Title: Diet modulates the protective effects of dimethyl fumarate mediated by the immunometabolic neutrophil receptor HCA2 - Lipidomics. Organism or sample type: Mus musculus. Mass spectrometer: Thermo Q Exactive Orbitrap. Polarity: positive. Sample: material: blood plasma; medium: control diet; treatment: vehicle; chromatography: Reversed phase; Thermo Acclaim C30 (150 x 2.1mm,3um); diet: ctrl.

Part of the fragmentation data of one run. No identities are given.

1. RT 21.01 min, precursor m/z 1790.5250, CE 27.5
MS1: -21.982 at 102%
123.117 | 3; 135.118 | 6; 137.132 | 1; 149.133 | 4; 151.148 | 2; 163.148 | 1; 165.164 | 2; 247.243 | 5; 248.247 | 2; 265.253 | 17; 266.257 | 6; 339.291 | 5; 340.295 | 3; 575.507 | 1; 577.523 | 2; 578.526 | 1; 599.501 | 2; 601.520 | 1; 603.466 | 1; 603.537 | 94; 604.459 | 2; 604.540 | 100; 605.544 | 39; 606.549 | 5; 607.558 | 2; 623.497 | 1; 625.520 | 5; 627.535 | 2; 647.510 | 2; 649.522 | 4; 881.758 | 7; 905.756 | 14; 907.776 | 6; 931.776 | 33; 932.784 | 2; 1392.316 | 1

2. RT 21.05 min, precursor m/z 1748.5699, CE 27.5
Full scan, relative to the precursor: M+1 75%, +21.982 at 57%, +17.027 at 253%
121.101 | 16; 123.117 | 11; 135.117 | 15; 135.358 | 5; 137.133 | 7; 149.132 | 7; 163.147 | 4; 165.163 | 4; 184.245 | 4; 197.141 | 5; 239.237 | 6; 253.253 | 6; 263.236 | 9; 265.254 | 26; 318.070 | 5; 338.468 | 5; 339.291 | 7; 383.609 | 5; 565.528 | 9; 575.506 | 19; 576.511 | 9; 577.520 | 100; 577.601 | 9; 578.527 | 34; 589.522 | 50; 590.527 | 20; 591.536 | 43; 592.541 | 15; 601.521 | 37; 602.528 | 9; 603.536 | 89; 604.538 | 31; 615.541 | 17; 680.981 | 7; 913.072 | 6; 1230.975 | 8

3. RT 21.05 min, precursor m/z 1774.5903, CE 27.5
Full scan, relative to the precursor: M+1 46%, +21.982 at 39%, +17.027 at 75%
123.117 | 8; 135.117 | 19; 163.259 | 6; 198.613 | 7; 206.988 | 7; 214.108 | 8; 263.241 | 8; 265.253 | 22; 269.814 | 8; 339.288 | 12; 344.424 | 8; 376.211 | 9; 510.980 | 10; 577.521 | 80; 578.532 | 11; 591.533 | 23; 599.509 | 25; 601.519 | 18; 602.526 | 15; 603.536 | 100; 604.546 | 32; 615.537 | 33; 617.553 | 58; 618.561 | 15; 619.564 | 11; 717.560 | 10; 763.318 | 11; 833.231 | 13; 1690.227 | 13

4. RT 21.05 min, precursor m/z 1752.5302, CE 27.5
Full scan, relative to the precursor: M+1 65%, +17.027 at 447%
123.459 | 10; 123.662 | 10; 218.691 | 13; 257.145 | 15; 257.173 | 17; 341.209 | 17; 386.599 | 14; 406.446 | 17; 603.538 | 27; 678.134 | 21; 867.776 | 20; 881.764 | 74; 893.759 | 100; 1029.026 | 25; 1128.769 | 22; 1374.216 | 22; 1714.641 | 22

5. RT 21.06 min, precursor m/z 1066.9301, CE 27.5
75.892 | 10; 91.949 | 34; 91.955 | 22; 170.986 | 10; 184.074 | 100; 185.078 | 13; 331.296 | 12; 727.168 | 13

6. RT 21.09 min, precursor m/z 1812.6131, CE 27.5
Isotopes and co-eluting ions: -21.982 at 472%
133.101 | 4; 135.117 | 12; 137.133 | 4; 147.117 | 3; 149.133 | 6; 161.133 | 3; 163.148 | 4; 165.164 | 2; 175.149 | 2; 203.180 | 5; 247.243 | 7; 263.238 | 6; 265.253 | 16; 269.227 | 3; 293.286 | 5; 339.289 | 9; 341.307 | 4; 575.506 | 8; 577.521 | 16; 578.529 | 3; 599.508 | 3; 601.521 | 49; 603.537 | 100; 604.542 | 10; 605.552 | 26; 606.547 | 8; 625.522 | 3; 627.546 | 2; 629.447 | 3; 629.552 | 67; 629.660 | 3; 631.568 | 41; 632.574 | 3; 655.574 | 5; 657.586 | 3; 852.551 | 2

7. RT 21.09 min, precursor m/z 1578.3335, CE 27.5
134.879 | 1; 143.522 | 1; 161.797 | 1; 163.653 | 1; 299.233 | 2; 344.545 | 2; 351.229 | 3; 577.521 | 11; 578.528 | 3; 579.527 | 4; 580.525 | 3; 599.502 | 15; 603.533 | 4; 615.317 | 2; 625.518 | 10; 670.949 | 2; 719.578 | 3; 781.266 | 2; 881.616 | 2; 881.760 | 100; 882.751 | 2; 1107.490 | 2

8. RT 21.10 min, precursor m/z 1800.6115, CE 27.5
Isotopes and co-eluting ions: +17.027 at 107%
132.496 | 14; 196.629 | 16; 222.429 | 20; 263.175 | 18; 329.741 | 21; 467.750 | 23; 577.524 | 34; 603.235 | 27; 603.540 | 100; 617.552 | 34; 636.207 | 27; 655.596 | 29; 810.203 | 30; 922.750 | 25; 1000.250 | 30; 1654.812 | 33

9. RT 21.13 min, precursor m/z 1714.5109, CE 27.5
135.117 | 1; 239.237 | 2; 265.253 | 3; 551.502 | 5; 552.506 | 2; 573.486 | 7; 574.492 | 2; 577.521 | 18; 578.522 | 8; 579.531 | 1; 580.535 | 1; 597.485 | 1; 599.503 | 29; 600.506 | 11; 601.523 | 1; 603.535 | 7; 604.539 | 3; 625.518 | 13; 626.525 | 4; 829.731 | 2; 830.731 | 1; 855.743 | 65; 856.748 | 39; 881.760 | 100; 882.763 | 62; 882.946 | 1; 907.773 | 10; 908.781 | 7

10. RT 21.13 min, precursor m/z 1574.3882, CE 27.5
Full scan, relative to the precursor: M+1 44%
109.102 | 7; 109.108 | 1; 111.117 | 3; 121.101 | 5; 123.117 | 3; 135.117 | 5; 137.133 | 2; 144.427 | 1; 149.133 | 3; 151.148 | 2; 153.127 | 2; 153.625 | 1; 185.778 | 1; 212.503 | 1; 218.875 | 1; 239.238 | 5; 247.242 | 3; 265.253 | 12; 266.257 | 4; 278.613 | 1; 313.274 | 2; 339.293 | 3; 369.352 | 3; 575.504 | 7; 576.513 | 3; 577.521 | 100; 578.523 | 48; 579.538 | 5; 580.543 | 3; 603.537 | 61; 604.541 | 31; 656.605 | 2; 891.604 | 2

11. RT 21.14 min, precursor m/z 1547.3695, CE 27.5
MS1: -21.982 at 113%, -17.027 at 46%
109.101 | 3; 114.031 | 2; 141.617 | 2; 151.398 | 2; 192.896 | 3; 197.722 | 3; 226.172 | 3; 239.238 | 8; 313.275 | 4; 487.937 | 3; 515.396 | 4; 528.177 | 4; 551.505 | 42; 577.521 | 100; 673.426 | 4; 881.214 | 4

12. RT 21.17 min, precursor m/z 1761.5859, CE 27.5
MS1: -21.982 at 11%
121.101 | 7; 123.117 | 5; 135.117 | 7; 137.132 | 3; 149.133 | 5; 151.149 | 2; 153.127 | 1; 163.148 | 3; 165.164 | 2; 239.238 | 4; 245.227 | 2; 247.242 | 5; 263.237 | 5; 265.254 | 15; 266.258 | 1; 267.269 | 1; 313.276 | 2; 339.291 | 3; 551.506 | 2; 575.506 | 15; 576.506 | 4; 577.521 | 65; 577.615 | 2; 578.524 | 19; 579.537 | 8; 580.538 | 1; 601.520 | 26; 602.524 | 9; 603.459 | 2; 603.537 | 100; 604.540 | 33; 605.552 | 26; 606.555 | 9; 629.551 | 12; 630.561 | 4; 631.569 | 3

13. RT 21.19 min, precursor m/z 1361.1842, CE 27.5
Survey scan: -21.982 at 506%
202.856 | 22; 275.702 | 21; 316.787 | 20; 369.353 | 100; 624.750 | 23; 1211.188 | 29

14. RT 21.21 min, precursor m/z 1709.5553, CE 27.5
130.712 | 8; 143.053 | 10; 199.897 | 11; 216.285 | 10; 249.008 | 12; 551.508 | 25; 575.516 | 16; 577.520 | 100; 578.525 | 36; 579.542 | 15; 603.543 | 32; 649.525 | 19; 658.413 | 14; 673.626 | 14

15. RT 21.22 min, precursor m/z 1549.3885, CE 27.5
109.101 | 8; 109.105 | 1; 111.117 | 3; 121.101 | 4; 123.117 | 5; 123.951 | 1; 133.937 | 2; 135.117 | 4; 137.132 | 3; 149.133 | 2; 188.575 | 2; 239.237 | 7; 247.243 | 2; 248.245 | 2; 265.253 | 14; 266.257 | 3; 575.506 | 13; 576.511 | 6; 577.521 | 100; 578.524 | 44; 579.537 | 16; 580.542 | 8; 603.536 | 61; 604.540 | 33; 834.221 | 3; 1367.644 | 4; 1373.573 | 4

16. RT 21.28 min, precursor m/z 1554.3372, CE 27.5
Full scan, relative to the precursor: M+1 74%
125.262 | 3; 138.206 | 3; 143.911 | 3; 165.426 | 3; 170.953 | 3; 183.420 | 3; 297.562 | 5; 354.126 | 4; 577.520 | 6; 599.498 | 6; 617.273 | 6; 625.519 | 12; 881.759 | 100

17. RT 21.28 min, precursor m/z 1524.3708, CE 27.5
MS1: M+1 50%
105.902 | 20; 108.725 | 16; 112.689 | 18; 123.612 | 20; 331.006 | 19; 352.616 | 21; 363.256 | 19; 551.502 | 58; 552.508 | 26; 577.521 | 100; 578.523 | 43; 789.842 | 21; 1398.606 | 22; 1413.895 | 22

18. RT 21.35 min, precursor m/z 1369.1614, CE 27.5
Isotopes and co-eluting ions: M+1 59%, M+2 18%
95.086 | 1; 109.102 | 2; 121.102 | 2; 121.118 | 1; 135.117 | 2; 147.117 | 2; 161.133 | 2; 168.844 | 2; 186.239 | 1; 267.741 | 1; 327.230 | 87; 328.234 | 23; 369.353 | 4; 370.355 | 3; 695.577 | 100; 695.683 | 2; 696.580 | 87; 696.703 | 3; 818.178 | 2

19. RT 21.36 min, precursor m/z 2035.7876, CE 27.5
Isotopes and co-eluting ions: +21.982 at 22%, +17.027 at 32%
147.117 | 10; 149.133 | 5; 161.133 | 10; 163.148 | 1; 165.164 | 2; 175.149 | 5; 179.180 | 1; 189.164 | 2; 201.164 | 1; 203.180 | 4; 205.196 | 2; 215.180 | 4; 217.196 | 2; 219.212 | 1; 229.196 | 2; 233.227 | 3; 243.212 | 6; 245.225 | 1; 247.243 | 2; 257.226 | 5; 259.242 | 4; 261.260 | 2; 273.260 | 2; 287.274 | 3; 369.353 | 100; 370.356 | 10; 556.305 | 1; 922.084 | 1; 1502.957 | 1

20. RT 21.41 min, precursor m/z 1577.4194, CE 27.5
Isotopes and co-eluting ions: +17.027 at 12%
109.101 | 5; 121.101 | 4; 123.117 | 3; 135.117 | 3; 205.577 | 4; 222.926 | 3; 265.253 | 11; 346.188 | 4; 527.146 | 4; 577.519 | 37; 579.539 | 13; 590.838 | 5; 601.130 | 5; 603.536 | 40; 605.552 | 100; 605.642 | 7; 631.570 | 24

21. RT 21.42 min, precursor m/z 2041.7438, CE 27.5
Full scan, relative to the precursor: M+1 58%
151.477 | 18; 219.065 | 24; 288.075 | 22; 327.232 | 38; 695.580 | 100; 696.576 | 32; 1496.654 | 32

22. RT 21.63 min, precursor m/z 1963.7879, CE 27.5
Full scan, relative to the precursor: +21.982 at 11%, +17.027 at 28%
135.117 | 6; 147.117 | 10; 149.133 | 4; 151.148 | 1; 161.133 | 10; 163.149 | 2; 165.165 | 1; 175.149 | 5; 177.164 | 1; 179.180 | 2; 189.164 | 3; 193.195 | 1; 201.165 | 1; 203.180 | 4; 205.196 | 1; 215.180 | 4; 217.196 | 2; 219.211 | 2; 229.196 | 2; 233.227 | 4; 243.211 | 6; 245.227 | 1; 247.243 | 2; 257.227 | 3; 259.243 | 4; 273.258 | 2; 287.274 | 4; 369.353 | 100; 370.356 | 14

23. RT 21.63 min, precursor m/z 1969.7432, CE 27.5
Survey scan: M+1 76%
135.116 | 1; 147.117 | 2; 149.132 | 2; 161.132 | 2; 175.148 | 1; 243.212 | 1; 303.230 | 33; 304.233 | 3; 369.352 | 11; 370.356 | 7; 371.360 | 2; 383.368 | 2; 384.373 | 1; 671.576 | 100; 672.579 | 24; 672.695 | 1; 697.591 | 1

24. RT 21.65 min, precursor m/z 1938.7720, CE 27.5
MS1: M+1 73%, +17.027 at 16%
133.101 | 2; 135.117 | 7; 145.100 | 1; 147.117 | 12; 149.132 | 6; 161.133 | 11; 175.148 | 7; 189.164 | 3; 203.180 | 6; 210.912 | 2; 215.179 | 5; 242.829 | 2; 243.211 | 4; 257.226 | 3; 259.243 | 4; 277.912 | 2; 287.275 | 3; 327.912 | 3; 369.353 | 100; 370.354 | 14; 769.328 | 4; 786.102 | 3

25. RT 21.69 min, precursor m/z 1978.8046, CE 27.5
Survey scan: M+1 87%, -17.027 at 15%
141.347 | 2; 147.117 | 11; 147.127 | 2; 148.120 | 3; 149.133 | 8; 151.147 | 2; 161.133 | 14; 169.503 | 2; 175.148 | 7; 186.626 | 2; 189.164 | 4; 201.164 | 3; 203.180 | 4; 215.180 | 4; 216.828 | 2; 217.196 | 2; 219.212 | 2; 229.196 | 5; 233.225 | 3; 243.211 | 6; 247.242 | 4; 255.467 | 2; 257.227 | 6; 259.240 | 4; 273.258 | 4; 369.307 | 5; 369.353 | 100; 370.359 | 12; 383.368 | 38; 384.370 | 4; 603.614 | 3; 671.574 | 3; 924.321 | 3

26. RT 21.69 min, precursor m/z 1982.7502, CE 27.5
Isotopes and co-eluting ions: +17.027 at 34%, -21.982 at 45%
136.121 | 5; 144.867 | 5; 147.116 | 29; 149.133 | 9; 152.742 | 5; 157.569 | 5; 161.132 | 17; 163.294 | 5; 164.548 | 5; 166.618 | 5; 175.148 | 10; 185.451 | 5; 189.163 | 13; 193.752 | 5; 203.179 | 14; 215.179 | 6; 229.445 | 7; 235.949 | 6; 241.459 | 7; 243.212 | 12; 257.227 | 11; 285.693 | 7; 299.061 | 8; 303.231 | 31; 369.354 | 67; 370.354 | 40; 371.364 | 17; 383.368 | 64; 384.372 | 28; 397.385 | 49; 398.389 | 18; 671.576 | 100; 685.589 | 45; 697.590 | 18; 982.249 | 8; 1579.113 | 9

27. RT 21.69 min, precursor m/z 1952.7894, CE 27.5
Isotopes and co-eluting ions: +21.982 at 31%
135.117 | 7; 138.602 | 2; 147.117 | 8; 149.132 | 4; 161.132 | 10; 164.888 | 2; 173.164 | 2; 175.147 | 3; 189.164 | 3; 203.180 | 5; 215.181 | 3; 219.211 | 3; 233.228 | 4; 243.211 | 6; 247.242 | 3; 257.225 | 3; 259.242 | 5; 352.637 | 3; 369.353 | 100; 370.355 | 15; 383.367 | 7; 579.864 | 4; 868.343 | 3

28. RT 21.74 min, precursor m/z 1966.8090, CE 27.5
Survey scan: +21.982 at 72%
135.117 | 10; 147.117 | 18; 158.814 | 7; 161.132 | 13; 175.148 | 10; 176.573 | 8; 205.197 | 7; 215.180 | 11; 267.486 | 9; 369.352 | 100; 370.357 | 27; 371.364 | 15; 383.369 | 37; 397.384 | 39; 427.512 | 10; 444.787 | 9; 1626.139 | 14

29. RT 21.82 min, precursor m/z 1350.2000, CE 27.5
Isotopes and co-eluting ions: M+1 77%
112.132 | 15; 303.230 | 54; 323.398 | 17; 369.353 | 82; 370.356 | 33; 405.491 | 16; 699.608 | 100; 744.962 | 18; 783.287 | 16

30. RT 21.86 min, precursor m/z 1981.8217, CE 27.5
136.121 | 4; 147.117 | 17; 148.121 | 6; 149.133 | 6; 161.133 | 15; 162.136 | 6; 165.164 | 2; 175.149 | 8; 176.152 | 3; 189.164 | 5; 190.167 | 3; 201.163 | 3; 203.181 | 5; 215.179 | 6; 216.183 | 3; 217.195 | 3; 229.195 | 3; 233.227 | 5; 243.211 | 8; 244.215 | 4; 247.242 | 3; 257.227 | 4; 259.243 | 5; 274.261 | 3; 287.273 | 3; 288.278 | 3; 305.246 | 20; 312.289 | 9; 369.353 | 100; 370.356 | 87; 371.359 | 37; 372.364 | 7; 673.591 | 64; 674.597 | 3; 679.635 | 3; 680.635 | 29
